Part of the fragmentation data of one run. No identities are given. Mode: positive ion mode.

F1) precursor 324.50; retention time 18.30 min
strong (>30%): 147.0798 151.0959 163.0753 291.2514 304.2998
medium (5-30%): 89.0593 91.0538 111.1175 112.8954 114.8929 133.0910 148.0824 177.1239 212.2379 263.2346 279.2337 292.2573 301.1419 303.2445 305.2438 305.3040 307.2470 309.2047 309.2399 312.3375 313.2330 317.1167 321.1426

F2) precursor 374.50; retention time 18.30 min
strong (>30%): 133.0870 149.0229 163.0749 239.1492 335.2806 365.1407
medium (5-30%): 89.0597 112.8957 147.0791 177.1124 195.1237 233.1528 241.1753 266.9983 283.2342 303.2331 336.2780 341.0907 341.2560 351.2589 355.0729 357.2728 363.2661 364.2632 366.2991 369.2433 371.2329 371.3151

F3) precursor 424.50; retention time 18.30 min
strong (>30%): 133.0846 417.2654
medium (5-30%): 89.0579 177.1116 185.1176 229.2145 261.1813 277.2085 279.2364 283.1776 291.2220 375.2896 385.3159 393.3021 395.2851 400.3417 401.2888 402.2972 403.3159 407.2551 407.3333 409.2775 410.3007 411.3089 413.2756 418.2656 419.2565 421.2348

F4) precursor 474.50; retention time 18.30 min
strong (>30%): 104.1055 184.0719 341.0143 451.3527 461.2839 462.2876 467.3565 468.3722
medium (5-30%): 71.0838 86.0954 89.0584 112.8932 124.9984 133.0854 147.0648 177.1092 181.0246 227.1984 240.0993 429.0869 429.3359 445.1177 447.3487 451.2738 463.2887 463.3307 465.3445 469.3733

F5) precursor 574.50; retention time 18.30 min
strong (>30%): 512.4177 560.3122 561.3154 572.3693
medium (5-30%): 104.1052 133.0857 184.0724 227.1968 489.3176 490.3190 495.3905 501.2356 502.2409 513.4186 539.3915 550.3330 550.6307 551.3411 554.3536 555.3873 556.4234 557.4143 562.3159 563.2098 563.3261 564.4286 565.3334 571.3440

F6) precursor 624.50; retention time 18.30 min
strong (>30%): 227.1994 355.0674 533.3443 556.4373 607.2250 609.2471 610.1808 610.3256 611.1848 612.1824 616.1719 616.4560 617.1747 617.4619 621.3625 622.3531
medium (5-30%): 534.3561 557.4430 560.3112 583.4103 600.4329 605.3877 607.3689 608.2228 611.3304 613.1857 615.4379 619.4714

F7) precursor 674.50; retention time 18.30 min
strong (>30%): 577.3592 651.2559 664.4626 665.3836 666.3855 671.4540
medium (5-30%): 184.0687 227.1977 341.0191 429.0824 560.3076 579.3635 593.2177 600.4669 616.1815 652.2651 653.2549 653.4172 659.4309 660.4744 661.3372 661.4828 662.4359 663.4225 665.4536 667.3973 672.3400 672.4548

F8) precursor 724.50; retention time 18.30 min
strong (>30%): 708.4918 709.4935
medium (5-30%): 184.0755 691.4700 692.4798 703.5808 704.5939 705.5792 709.4082 710.4801 711.4397
weak (<5%): 133.0863 712.4144

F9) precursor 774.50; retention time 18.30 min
strong (>30%): 752.5200 753.5221
medium (5-30%): 735.4899 754.5266
weak (<5%): 133.0854 277.2158 736.5045 753.4299 755.5317 757.4630

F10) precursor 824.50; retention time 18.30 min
strong (>30%): 817.4760 818.4850
medium (5-30%): 811.5200 812.5399 819.4777 820.4988
weak (<5%): 560.3094 801.4802 805.3619 805.5367 806.5569

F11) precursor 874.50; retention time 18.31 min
strong (>30%): 861.4943 862.5002
medium (5-30%): 548.3011 560.3090 603.5156 852.3324 855.5449 859.4305 863.4978 864.5031 864.5470 865.5124 866.4514 869.4396
weak (<5%): 563.1638 607.2189 616.4407 627.5327 676.4119 678.4102 852.5463 853.7701 854.9772 856.3671 856.5660 862.7325 863.5629 869.5870

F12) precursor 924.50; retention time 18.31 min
strong (>30%): 905.5260 906.5140
medium (5-30%): 528.5439 544.5262 560.3149 627.5342 658.4584 680.4004 706.3536 768.3102 796.3177 814.2229 824.2540 886.2360 900.5397 902.5402 903.9813 906.2513 907.4785 907.5416 908.3406 908.4919 910.2622 911.4612 912.1981 916.7686 920.5976 922.6102

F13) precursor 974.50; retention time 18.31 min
strong (>30%): 548.3094 560.3093 561.3176 828.2457 951.5575 967.0228 972.1017 972.6512
medium (5-30%): 501.2439 503.1044 534.2958 607.2413 617.1633 676.4187 696.3909 768.2861 898.2200 900.2064 950.5530 955.2979 956.1796 958.4213 960.1009 960.5155 962.5880 964.6196 965.4612 968.4594

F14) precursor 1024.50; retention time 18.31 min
strong (>30%): 518.2987 544.3495 560.3135 934.1549 960.1709 1001.4327 1001.5955 1004.6353 1009.1299 1010.6602 1011.8009 1018.6404 1021.5929
medium (5-30%): 562.3207 930.2054 956.1550 1000.6686 1006.0637 1008.2068 1009.4799 1009.5830 1010.5704 1016.6786 1018.3674 1019.6900 1021.5181 1022.2314 1022.5294

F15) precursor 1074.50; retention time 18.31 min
strong (>30%): 549.3380 560.3259 928.2079 1053.6548 1055.5360 1063.1108 1063.7601 1067.5875
medium (5-30%): 544.3615 587.3363 610.3240 882.2382 946.1841 960.1884 972.1457 986.1805 1050.6736 1052.3038 1052.3771 1053.0277 1053.0645 1053.5502 1058.2448 1058.5480 1065.7047 1066.5071 1070.5879 1071.1702

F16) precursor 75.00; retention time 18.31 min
strong (>30%): 59.0502
medium (5-30%): 53.0031 55.0536 56.0491 60.0515 60.0793 61.0303 69.0447
weak (<5%): 72.0807

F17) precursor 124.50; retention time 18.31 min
strong (>30%): 58.0647 59.0482 72.0798 118.0859
medium (5-30%): 55.0540 59.0720 62.9283 65.0386 69.0327 73.0636 74.0694 77.0381 79.0510 91.0539 92.0490 93.0345 93.0562 100.0750 107.0760 108.0793 114.0885 116.0683 119.0853 120.0809 121.0319 121.0943 122.0945
weak (<5%): 80.0483

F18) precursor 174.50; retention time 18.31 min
strong (>30%): 135.0449 149.0213 158.1526
medium (5-30%): 65.0370 73.0634 77.0372 91.0528 102.0891 107.0480 117.0587 121.0282 130.0621 133.0631 135.1045 137.0946 139.0708 148.1110 155.0772 157.0911 158.0972 159.1549 161.1005 162.1138 163.0370 163.1215 165.0699 169.0818 170.0926

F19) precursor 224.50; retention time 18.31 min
strong (>30%): 149.0214 193.1223 205.1556 220.1802
medium (5-30%): 57.0690 73.0624 77.0371 91.0524 93.0682 95.0810 129.0695 131.0884 140.9979 145.1009 158.0222 159.0655 165.0532 173.0827 177.1304 179.1042 203.1409 206.1595 207.1605 208.1330 209.0993 214.0891 217.1071 219.1737

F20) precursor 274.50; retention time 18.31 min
strong (>30%): 149.0210
medium (5-30%): 57.0684 150.0240 158.1889 191.0845 205.0820 256.2991
weak (<5%): 201.0423 247.2279 270.3104

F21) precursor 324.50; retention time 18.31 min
strong (>30%): 147.0787 151.0963 291.2533 304.2983
medium (5-30%): 71.0857 89.0585 91.0514 112.8934 133.0871 145.0988 149.0167 163.0732 212.2355 279.2329 292.2534 295.2333 301.1410 305.3085 309.2051 311.2338 312.3238 313.2404 314.3438 316.2894 317.1183 317.2851 319.2307 320.2946

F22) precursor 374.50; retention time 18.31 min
strong (>30%): 89.0597 133.0861 149.0234 163.0762 239.1484 335.2803 336.2854
medium (5-30%): 57.0690 71.0852 105.0346 112.8949 147.0770 177.1115 195.1222 229.2176 233.1536 266.9997 353.2773 355.0684 355.2201 357.2569 364.2676 365.1414 365.2719 367.2270 368.2353 369.2317 371.2475

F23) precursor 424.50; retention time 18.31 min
strong (>30%): 133.0864 417.2627
medium (5-30%): 89.0602 149.0224 177.1136 221.1503 229.2190 261.1884 279.2360 283.1766 357.2871 375.2874 377.2930 393.2981 400.3456 401.1843 401.2813 402.2987 404.2661 407.2923 408.2875 409.2887 410.2972 411.3131 412.3379 418.2693 419.2632 421.2382

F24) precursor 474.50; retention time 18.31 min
strong (>30%): 184.0736 461.2890 467.3547 468.3673
medium (5-30%): 89.0600 104.1076 133.0850 177.1109 279.2355 341.0190 419.3158 429.0896 429.3356 437.3235 445.1177 445.3330 446.1222 447.3465 451.2619 451.3595 452.3624 459.1842 462.2899 463.2903 464.2928 465.3557 467.2836 469.3906

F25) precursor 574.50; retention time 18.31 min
strong (>30%): 489.3189 495.3869 512.4138 513.4162 560.3121 561.3145 572.3705
medium (5-30%): 104.1059 133.0851 177.1109 184.0708 227.2000 473.3427 490.3189 496.3910 501.2349 514.4125 539.3751 550.3412 550.6257 551.3525 555.4050 556.4269 557.4062 562.3073 563.1984 564.4407 571.3411

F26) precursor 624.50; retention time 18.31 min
strong (>30%): 227.2010 355.0712 533.3455 556.4446 557.4453 607.2321 610.1829 610.3323 611.1843 612.1871 616.1793 621.3621
medium (5-30%): 133.0833 534.3533 539.4187 560.3130 583.4153 600.4418 601.4595 605.3968 608.2409 611.3190 613.1910 616.4594 617.1794 617.4567 620.4960 622.3664

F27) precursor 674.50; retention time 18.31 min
strong (>30%): 577.3659 578.3750 600.4650 651.2523 664.4645 665.3832 666.3958
medium (5-30%): 184.0730 227.2000 341.0181 355.0708 429.0876 470.5685 533.3478 601.4690 616.1782 617.1633 647.4300 652.2490 653.2617 654.2647 654.4340 655.2451 658.3307 659.4584 665.4598 667.3975 671.4664

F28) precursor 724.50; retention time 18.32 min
strong (>30%): 708.4924 709.4968
medium (5-30%): 184.0746 691.4630 692.4744 703.5748 704.5821 710.4906
weak (<5%): 133.0860

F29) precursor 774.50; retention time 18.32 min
strong (>30%): 752.5190 753.5197
medium (5-30%): 735.4838 736.5018 754.5141
weak (<5%): 133.0848 756.5528 759.2452

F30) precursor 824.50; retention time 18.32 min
strong (>30%): 817.4736 818.4738
medium (5-30%): 805.5812 806.5651 808.5182 810.5286 811.5321 812.5209 813.5351 819.4790 820.4850 820.5574
weak (<5%): 336.6916 560.3118 800.5348 819.6153

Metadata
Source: Homo sapiens
Instrument: TripleTOF 5600+
Clinical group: NASH with hepatocellular carcinoma
Method: SWATH positive mode
Material: serum
Title: Metabolomics and Lipidomics Screening Reveal Reprogrammed Signaling Pathways toward Cancer Development in Non-Alcoholic Steatohepatitis
